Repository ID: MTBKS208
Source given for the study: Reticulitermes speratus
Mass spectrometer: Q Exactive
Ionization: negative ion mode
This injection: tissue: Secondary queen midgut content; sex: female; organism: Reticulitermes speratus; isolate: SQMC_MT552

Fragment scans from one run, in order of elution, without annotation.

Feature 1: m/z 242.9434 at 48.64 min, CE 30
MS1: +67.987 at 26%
76.048 = 4
107.020 = 6
115.919 = 28
122.893 = 5
146.960 = 100
174.955 = 79
189.007 = 14
225.150 = 10

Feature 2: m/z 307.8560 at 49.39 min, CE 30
532.733 = 75
964.587 = 77
1930.629 = 87
2165.886 = 96
2295.016 = 100

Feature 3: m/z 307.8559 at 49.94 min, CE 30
510.922 = 50
2638.084 = 72
2762.792 = 77
2808.183 = 70
2878.053 = 76
2932.562 = 69
4211.595 = 99
4615.289 = 88
4727.403 = 100

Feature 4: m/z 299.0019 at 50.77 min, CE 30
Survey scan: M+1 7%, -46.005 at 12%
115.919 = 29
181.011 = 46
181.897 = 26
183.911 = 67
187.940 = 46
197.006 = 18
209.006 = 64
225.001 = 89
252.995 = 100
271.008 = 93

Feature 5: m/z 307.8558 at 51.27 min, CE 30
428.962 = 55
502.133 = 57
577.416 = 59
586.908 = 58
759.548 = 69
2637.151 = 78
4457.036 = 98
5431.289 = 100

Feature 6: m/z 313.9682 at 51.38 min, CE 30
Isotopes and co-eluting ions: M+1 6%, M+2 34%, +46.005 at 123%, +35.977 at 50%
61.987 = 35
185.947 = 54
223.059 = 62
226.923 = 60
244.934 = 62
248.963 = 37
267.049 = 100

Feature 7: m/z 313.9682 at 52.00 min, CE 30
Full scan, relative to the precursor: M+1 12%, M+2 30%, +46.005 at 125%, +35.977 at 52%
57.051 = 53
99.924 = 66
120.123 = 56
244.934 = 92
267.047 = 100

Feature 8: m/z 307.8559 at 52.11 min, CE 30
585.483 = 66
2636.632 = 100

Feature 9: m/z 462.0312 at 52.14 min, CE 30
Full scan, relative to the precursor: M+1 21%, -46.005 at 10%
136.908 = 20
180.899 = 24
226.876 = 21
261.889 = 42
303.937 = 51
345.982 = 37
383.338 = 20
388.030 = 100
389.032 = 25
406.042 = 49

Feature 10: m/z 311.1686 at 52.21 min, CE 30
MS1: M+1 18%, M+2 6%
103.918 = 7
111.988 = 5
134.117 = 6
136.908 = 9
145.008 = 5
174.955 = 10
184.019 = 6
311.168 = 100

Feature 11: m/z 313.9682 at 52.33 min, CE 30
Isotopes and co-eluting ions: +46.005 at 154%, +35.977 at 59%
112.090 = 53
224.108 = 55
244.933 = 63
262.250 = 58
266.731 = 55
267.049 = 100

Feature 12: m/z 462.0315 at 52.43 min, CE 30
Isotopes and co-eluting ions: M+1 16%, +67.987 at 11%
75.974 = 13
126.880 = 18
180.898 = 19
241.865 = 16
261.890 = 54
266.034 = 16
303.936 = 22
345.982 = 43
388.032 = 100
406.038 = 40

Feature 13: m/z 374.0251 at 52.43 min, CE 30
414.028 = 91
471.988 = 87
888.134 = 100

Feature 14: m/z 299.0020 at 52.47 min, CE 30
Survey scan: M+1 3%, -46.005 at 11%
99.924 = 17
103.919 = 14
181.010 = 24
181.896 = 20
183.912 = 46
187.941 = 30
209.006 = 47
225.001 = 58
252.996 = 100
271.007 = 78

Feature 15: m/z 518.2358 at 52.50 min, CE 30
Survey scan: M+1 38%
61.052 = 18
343.173 = 25
385.256 = 61
386.259 = 24
415.231 = 100
416.238 = 44
429.246 = 84
473.238 = 42
499.548 = 22
510.331 = 22

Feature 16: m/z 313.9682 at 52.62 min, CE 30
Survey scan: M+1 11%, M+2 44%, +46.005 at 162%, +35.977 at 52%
64.335 = 46
91.573 = 90
91.578 = 100
97.133 = 48
172.257 = 45
204.578 = 44
231.389 = 47
244.932 = 83
267.048 = 85
291.575 = 48

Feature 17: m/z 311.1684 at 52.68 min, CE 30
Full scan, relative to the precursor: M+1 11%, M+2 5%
69.991 = 5
145.935 = 6
174.785 = 7
174.955 = 12
183.011 = 8
205.220 = 6
252.186 = 7
311.168 = 100

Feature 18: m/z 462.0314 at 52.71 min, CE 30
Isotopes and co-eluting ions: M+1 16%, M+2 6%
241.865 = 12
261.891 = 39
280.883 = 14
303.937 = 30
311.966 = 19
345.984 = 42
388.030 = 100
389.032 = 27
406.040 = 41
434.035 = 13

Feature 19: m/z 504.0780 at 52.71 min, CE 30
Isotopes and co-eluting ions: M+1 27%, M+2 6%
102.947 = 23
110.883 = 19
146.937 = 94
190.927 = 28
261.891 = 23
345.985 = 42
388.030 = 25
430.074 = 100
448.086 = 39
448.219 = 21

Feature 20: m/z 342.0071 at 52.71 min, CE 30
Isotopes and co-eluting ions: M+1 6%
102.947 = 54
146.937 = 100
183.912 = 31
190.927 = 27
223.058 = 27
251.053 = 47
267.048 = 37
295.044 = 46
313.054 = 81
314.055 = 22

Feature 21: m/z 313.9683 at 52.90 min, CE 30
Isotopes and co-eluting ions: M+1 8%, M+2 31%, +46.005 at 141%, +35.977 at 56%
54.520 = 27
61.987 = 33
81.430 = 34
91.569 = 34
91.576 = 100
99.924 = 39
181.331 = 38
215.575 = 35
244.932 = 48

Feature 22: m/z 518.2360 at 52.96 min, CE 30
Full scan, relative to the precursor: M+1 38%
103.919 = 25
138.047 = 21
308.739 = 22
385.258 = 77
415.233 = 100
416.238 = 57
429.248 = 77
446.717 = 21
473.238 = 80
518.237 = 39

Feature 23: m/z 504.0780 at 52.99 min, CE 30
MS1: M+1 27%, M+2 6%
102.947 = 16
146.937 = 56
190.927 = 22
261.890 = 20
303.938 = 14
345.982 = 24
388.032 = 40
430.077 = 100
431.077 = 22
448.086 = 50

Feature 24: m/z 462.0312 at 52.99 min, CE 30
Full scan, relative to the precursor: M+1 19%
103.919 = 17
170.870 = 17
261.890 = 41
275.738 = 14
303.936 = 19
345.983 = 47
388.030 = 100
389.031 = 21
404.030 = 16
406.038 = 27

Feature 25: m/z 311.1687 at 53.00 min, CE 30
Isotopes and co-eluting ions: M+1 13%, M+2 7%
174.955 = 10
183.010 = 7
262.718 = 8
302.975 = 7
311.168 = 100

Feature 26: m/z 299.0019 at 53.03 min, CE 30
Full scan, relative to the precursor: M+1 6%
99.924 = 16
165.016 = 10
181.010 = 23
183.912 = 36
187.941 = 27
197.006 = 14
209.005 = 55
225.001 = 64
252.996 = 100
271.007 = 69

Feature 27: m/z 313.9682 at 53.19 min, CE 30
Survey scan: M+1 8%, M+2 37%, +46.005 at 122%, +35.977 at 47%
56.281 = 35
82.074 = 33
86.797 = 34
91.255 = 33
91.574 = 100
267.048 = 49
275.344 = 38

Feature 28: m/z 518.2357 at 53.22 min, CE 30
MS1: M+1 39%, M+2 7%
82.106 = 17
385.260 = 62
415.232 = 100
416.237 = 31
429.248 = 62
473.237 = 45

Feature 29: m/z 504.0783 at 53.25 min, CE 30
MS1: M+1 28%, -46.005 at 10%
102.947 = 16
146.937 = 55
190.928 = 24
261.890 = 18
345.984 = 45
388.031 = 31
428.059 = 18
430.077 = 100
448.087 = 28
476.084 = 19

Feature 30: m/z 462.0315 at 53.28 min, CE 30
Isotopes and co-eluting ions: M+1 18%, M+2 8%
216.813 = 17
261.890 = 34
303.937 = 46
329.991 = 21
345.984 = 44
370.021 = 17
388.030 = 100
389.032 = 23
406.041 = 60
